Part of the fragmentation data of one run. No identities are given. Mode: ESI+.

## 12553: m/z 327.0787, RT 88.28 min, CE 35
strong (>30%): 214.972 233.001 309.197
medium (5-30%): 153.080 213.139 227.103 228.050 229.139 249.272 251.036 291.190
weak (<5%): 128.906 171.084

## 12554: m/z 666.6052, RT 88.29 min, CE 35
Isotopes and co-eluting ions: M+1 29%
strong (>30%): 648.424
medium (5-30%): 231.058 301.335 352.964 436.240 477.578 539.006 560.983 575.331 576.312 600.436 608.614 620.490 622.536 632.459 643.034 644.035 649.578

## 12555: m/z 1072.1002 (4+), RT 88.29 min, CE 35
strong (>30%): 909.536 1234.879 1293.261
medium (5-30%): 508.572 547.650 739.437 778.877 845.512 908.842 910.169 1075.205 1235.780 1236.423 1301.349 1317.373 1382.023 1497.721 1689.257

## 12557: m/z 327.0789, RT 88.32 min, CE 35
strong (>30%): 215.011 233.023 309.223
medium (5-30%): 152.982 171.090 213.145 227.127 228.053 229.100 249.299 251.066 291.226
weak (<5%): 128.991

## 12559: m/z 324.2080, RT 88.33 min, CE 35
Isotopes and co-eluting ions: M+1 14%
strong (>30%): 268.148

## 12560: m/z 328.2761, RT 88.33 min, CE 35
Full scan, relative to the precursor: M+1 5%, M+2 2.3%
strong (>30%): 309.234 310.221
medium (5-30%): 128.979 153.077 213.249 215.067 216.089 228.139 229.172 230.192 232.972 234.005 249.249 252.075 282.314 292.298
weak (<5%): 154.072 250.152

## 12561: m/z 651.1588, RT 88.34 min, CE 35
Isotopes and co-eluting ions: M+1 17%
strong (>30%): 271.044 272.075 519.130 520.234
medium (5-30%): 433.219 565.216 633.410

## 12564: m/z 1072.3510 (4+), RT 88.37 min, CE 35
strong (>30%): 604.521 909.487 1025.740 1053.860 1234.670 1235.682
medium (5-30%): 542.565 645.504 778.772 845.345 852.025 899.583 908.503 1089.356 1292.860 1293.466 1321.193 1935.240

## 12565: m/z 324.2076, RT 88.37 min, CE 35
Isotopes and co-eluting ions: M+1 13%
strong (>30%): 268.113

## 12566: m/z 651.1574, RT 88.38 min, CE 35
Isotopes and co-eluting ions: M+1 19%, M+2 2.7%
strong (>30%): 271.062 272.126 519.136 520.256
medium (5-30%): 565.351 633.739
weak (<5%): 433.282

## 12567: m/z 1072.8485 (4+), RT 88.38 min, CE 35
strong (>30%): 909.615 1235.099 1293.229
medium (5-30%): 778.761 842.780 895.459 964.826 1007.639 1108.173 1194.656 1208.057 1227.213 1236.297 1237.027 1251.110 1260.134 1293.910 1322.443

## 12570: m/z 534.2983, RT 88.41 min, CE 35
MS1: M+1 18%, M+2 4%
strong (>30%): 475.302 515.492
medium (5-30%): 510.729 516.354
weak (<5%): 195.141 206.247 471.493

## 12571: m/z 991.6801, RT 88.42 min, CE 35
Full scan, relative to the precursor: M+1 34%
strong (>30%): 478.480 496.431
medium (5-30%): 510.527 599.425
weak (<5%): 973.605

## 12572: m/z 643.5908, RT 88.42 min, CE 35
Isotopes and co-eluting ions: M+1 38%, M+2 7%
strong (>30%): 507.737 552.950 607.305 625.472
medium (5-30%): 257.303 298.131 300.196 339.415 389.205 395.680 452.982 473.572 597.547 601.180 611.544 615.866 626.231 626.977

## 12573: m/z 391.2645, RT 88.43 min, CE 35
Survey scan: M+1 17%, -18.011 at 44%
strong (>30%): 373.278
medium (5-30%): 148.893 189.007 195.219 221.070 233.185 245.229 263.191 265.256 269.147 275.205 279.195 291.256 295.230 309.297 331.295 335.404 347.304

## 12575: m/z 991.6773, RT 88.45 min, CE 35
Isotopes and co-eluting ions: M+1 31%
strong (>30%): 478.486 496.384
medium (5-30%): 599.326
weak (<5%): 510.434

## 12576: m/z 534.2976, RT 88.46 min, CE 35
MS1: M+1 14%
strong (>30%): 475.324
medium (5-30%): 516.311
weak (<5%): 473.398

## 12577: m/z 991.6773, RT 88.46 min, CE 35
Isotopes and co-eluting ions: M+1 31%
strong (>30%): 478.411 496.406
medium (5-30%): 479.530 497.430 510.445 599.380

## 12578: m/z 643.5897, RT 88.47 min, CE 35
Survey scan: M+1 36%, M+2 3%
strong (>30%): 625.356
medium (5-30%): 251.143 262.984 309.881 329.051 349.279 383.775 453.526 461.794 473.837 501.292 515.374 531.809 545.464 562.202 569.242 612.083 620.500

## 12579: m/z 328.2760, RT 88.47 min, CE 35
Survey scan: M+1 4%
strong (>30%): 309.380 310.263
medium (5-30%): 154.051 213.133 214.199 215.081 216.081 228.225 229.102 230.244 233.059 234.006 249.236 250.305 282.278 292.324
weak (<5%): 128.983 153.029

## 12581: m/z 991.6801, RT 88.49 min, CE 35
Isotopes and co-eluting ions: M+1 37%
strong (>30%): 478.406 496.442
medium (5-30%): 510.439 599.493

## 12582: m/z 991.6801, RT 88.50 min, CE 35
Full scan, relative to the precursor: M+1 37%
strong (>30%): 496.363
medium (5-30%): 478.430 479.442 497.485 510.415 599.415

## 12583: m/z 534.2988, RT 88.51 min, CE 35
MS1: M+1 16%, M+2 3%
strong (>30%): 475.273
medium (5-30%): 447.225 459.521 471.413 515.460 516.481
weak (<5%): 510.720

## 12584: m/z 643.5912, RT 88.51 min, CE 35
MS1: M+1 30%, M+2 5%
strong (>30%): 625.440
medium (5-30%): 289.114 346.809 417.133 435.293 450.421 467.280 469.329 505.442 545.442 550.800 583.217 584.654 597.278 599.632 607.580 611.732 634.495

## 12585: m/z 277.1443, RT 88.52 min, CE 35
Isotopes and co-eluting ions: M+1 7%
strong (>30%): 82.924 235.102 259.178
medium (5-30%): 153.145 194.989 202.939 221.146 236.156 241.269 249.106
weak (<5%): 126.137 189.210 199.003

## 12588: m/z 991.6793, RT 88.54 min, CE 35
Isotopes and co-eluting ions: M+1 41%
strong (>30%): 478.417 496.375
medium (5-30%): 479.415 497.422 510.444 599.380

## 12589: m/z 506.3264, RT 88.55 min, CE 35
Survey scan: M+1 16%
strong (>30%): 365.438 488.313
medium (5-30%): 291.251 475.212

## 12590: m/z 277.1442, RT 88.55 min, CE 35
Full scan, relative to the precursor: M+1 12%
strong (>30%): 82.903 235.108 259.228
medium (5-30%): 167.075 195.000 249.164
weak (<5%): 135.168

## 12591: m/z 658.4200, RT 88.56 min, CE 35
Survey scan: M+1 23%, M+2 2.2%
strong (>30%): 461.520 605.313
medium (5-30%): 443.388 504.579 549.159 587.274 612.477 622.999 623.625 640.254 648.789
weak (<5%): 262.237 377.266 395.774 479.682 564.240 605.944

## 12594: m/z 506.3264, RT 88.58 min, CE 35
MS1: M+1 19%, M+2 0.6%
strong (>30%): 365.339 488.287
medium (5-30%): 419.091 475.187

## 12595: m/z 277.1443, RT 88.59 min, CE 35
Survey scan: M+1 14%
strong (>30%): 82.880 235.102
medium (5-30%): 166.989 195.035 207.251 231.106 249.285 259.201

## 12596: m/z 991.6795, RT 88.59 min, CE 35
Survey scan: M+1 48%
strong (>30%): 478.391 479.359 496.414 497.404
medium (5-30%): 480.360 498.415 511.402 599.455 600.429
weak (<5%): 510.497

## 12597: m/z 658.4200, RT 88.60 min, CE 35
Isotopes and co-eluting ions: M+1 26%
strong (>30%): 461.468 605.486
medium (5-30%): 383.353 443.513 479.260 623.329 640.544 643.570
weak (<5%): 339.323 587.547

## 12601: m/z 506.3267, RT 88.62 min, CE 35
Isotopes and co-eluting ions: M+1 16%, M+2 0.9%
strong (>30%): 365.361 488.255
medium (5-30%): 475.347

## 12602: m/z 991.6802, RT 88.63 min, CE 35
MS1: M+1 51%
strong (>30%): 478.439 479.497 496.401 497.411
medium (5-30%): 498.460 510.619 511.556 600.383
weak (<5%): 480.523

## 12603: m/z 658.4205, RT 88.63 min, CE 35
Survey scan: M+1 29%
strong (>30%): 461.326 605.528
medium (5-30%): 443.402 461.966 479.517 569.342 602.644 623.352 641.493 649.396
weak (<5%): 450.805 587.439 640.012

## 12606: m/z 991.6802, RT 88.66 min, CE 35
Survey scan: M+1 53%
strong (>30%): 478.434 479.490 496.390 497.391
medium (5-30%): 498.486 510.533 511.500 599.385 600.466

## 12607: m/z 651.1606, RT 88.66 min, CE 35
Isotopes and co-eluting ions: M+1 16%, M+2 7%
strong (>30%): 271.072 519.119
medium (5-30%): 565.205

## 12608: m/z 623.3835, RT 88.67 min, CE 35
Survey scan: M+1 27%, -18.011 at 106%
strong (>30%): 605.427
medium (5-30%): 343.282 379.397 461.343 537.056 569.279 587.461
weak (<5%): 307.333 333.103 371.157 469.359

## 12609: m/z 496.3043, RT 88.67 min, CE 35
strong (>30%): 183.994 478.432

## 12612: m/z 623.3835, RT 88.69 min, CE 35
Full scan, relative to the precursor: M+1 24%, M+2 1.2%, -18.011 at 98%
strong (>30%): 605.488
medium (5-30%): 253.000 371.240 461.184 565.286 569.679 587.478 604.869
weak (<5%): 467.258 479.176

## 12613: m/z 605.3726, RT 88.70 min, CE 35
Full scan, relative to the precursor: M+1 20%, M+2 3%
strong (>30%): 569.452 587.475
medium (5-30%): 225.260 229.205 251.169 295.330 305.147 317.393 323.346 325.287 341.271 355.346 359.256 415.442 433.317 531.496
weak (<5%): 273.182 512.193

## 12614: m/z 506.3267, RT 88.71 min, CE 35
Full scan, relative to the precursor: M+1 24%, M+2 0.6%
strong (>30%): 365.334 366.339 488.355 489.334
medium (5-30%): 469.445 498.471
weak (<5%): 265.140 468.837

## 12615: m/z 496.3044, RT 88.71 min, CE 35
strong (>30%): 184.011 478.400

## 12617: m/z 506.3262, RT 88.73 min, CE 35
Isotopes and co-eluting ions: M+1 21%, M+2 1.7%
strong (>30%): 365.404 366.440 488.501 489.412
medium (5-30%): 372.066 390.150 446.229 476.284 498.288
weak (<5%): 475.305

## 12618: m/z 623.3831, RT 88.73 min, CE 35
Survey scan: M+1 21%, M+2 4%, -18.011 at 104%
strong (>30%): 605.500
medium (5-30%): 227.008 299.120 307.267 309.224 354.228 371.227 373.368 459.270 479.684 531.730 536.816 537.446 579.393 604.678
weak (<5%): 315.116 351.398

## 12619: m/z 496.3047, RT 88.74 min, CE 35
strong (>30%): 184.066 478.446

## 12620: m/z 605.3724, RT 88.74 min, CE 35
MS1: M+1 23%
strong (>30%): 569.556 587.503
medium (5-30%): 229.143 235.195 289.138 299.178 323.338 329.303 341.277 355.175 359.342 377.390 415.331 433.340 501.428 531.245 545.594 557.493

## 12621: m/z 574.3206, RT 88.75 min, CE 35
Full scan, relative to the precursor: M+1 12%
strong (>30%): 262.081
medium (5-30%): 182.079 184.965 244.118 556.387

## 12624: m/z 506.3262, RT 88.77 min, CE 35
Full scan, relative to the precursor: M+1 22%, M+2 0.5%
strong (>30%): 366.434 489.351
medium (5-30%): 446.068 488.674 498.604
weak (<5%): 319.264 363.216 476.232

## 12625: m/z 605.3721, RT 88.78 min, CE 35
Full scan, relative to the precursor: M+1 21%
strong (>30%): 341.291 415.305 433.362 569.433 587.539
medium (5-30%): 189.006 209.176 229.171 323.285 325.381 355.311 359.264 397.333 531.260 549.344 551.529 557.422 586.781

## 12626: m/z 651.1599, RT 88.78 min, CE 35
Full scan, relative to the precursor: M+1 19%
strong (>30%): 271.057 519.221
medium (5-30%): 565.264

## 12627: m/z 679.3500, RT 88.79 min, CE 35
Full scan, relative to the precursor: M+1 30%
strong (>30%): 301.110 507.356 573.997 575.437 661.384
medium (5-30%): 253.038 334.232 404.386 441.155 471.759 496.275 515.883 519.822 549.368 581.664 600.869 632.901 669.963

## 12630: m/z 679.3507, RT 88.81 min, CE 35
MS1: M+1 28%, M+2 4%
strong (>30%): 507.388 660.865 661.641
medium (5-30%): 307.382 404.266 413.138 429.308 441.058 459.286 489.456 525.289 532.598 545.112 614.370 625.203 635.154 642.442 647.127

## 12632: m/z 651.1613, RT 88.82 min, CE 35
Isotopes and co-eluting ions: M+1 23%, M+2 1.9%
strong (>30%): 271.126 519.224
medium (5-30%): 433.196 565.138

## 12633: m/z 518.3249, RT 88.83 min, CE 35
strong (>30%): 459.324

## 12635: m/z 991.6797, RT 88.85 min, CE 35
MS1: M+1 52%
strong (>30%): 478.505 496.388
medium (5-30%): 510.421 599.373

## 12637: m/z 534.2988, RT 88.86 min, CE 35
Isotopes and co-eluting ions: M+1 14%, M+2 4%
strong (>30%): 475.303
medium (5-30%): 515.625 516.523

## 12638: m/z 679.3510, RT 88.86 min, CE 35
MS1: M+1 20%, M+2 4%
strong (>30%): 465.423 507.367 590.687 591.825 633.297 651.181 661.490
medium (5-30%): 287.273 343.161 479.397 511.549 517.731 564.209 605.021 611.942 624.597 642.831 660.768

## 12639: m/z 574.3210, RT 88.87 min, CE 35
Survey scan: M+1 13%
strong (>30%): 262.018
medium (5-30%): 182.110 184.998 244.038 555.976 556.586

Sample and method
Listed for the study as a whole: Petroselinum crispum, blank sample
Instrument: LTQ-FT (Thermo Fisher Scientific)
Sample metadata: organism: Petroselinum crispum; treatment: cultivation shelf grown, 34S labeled; cultivar: Paramount; tissue: shoot
Dataset: LC-MS analysis of parsley
Repository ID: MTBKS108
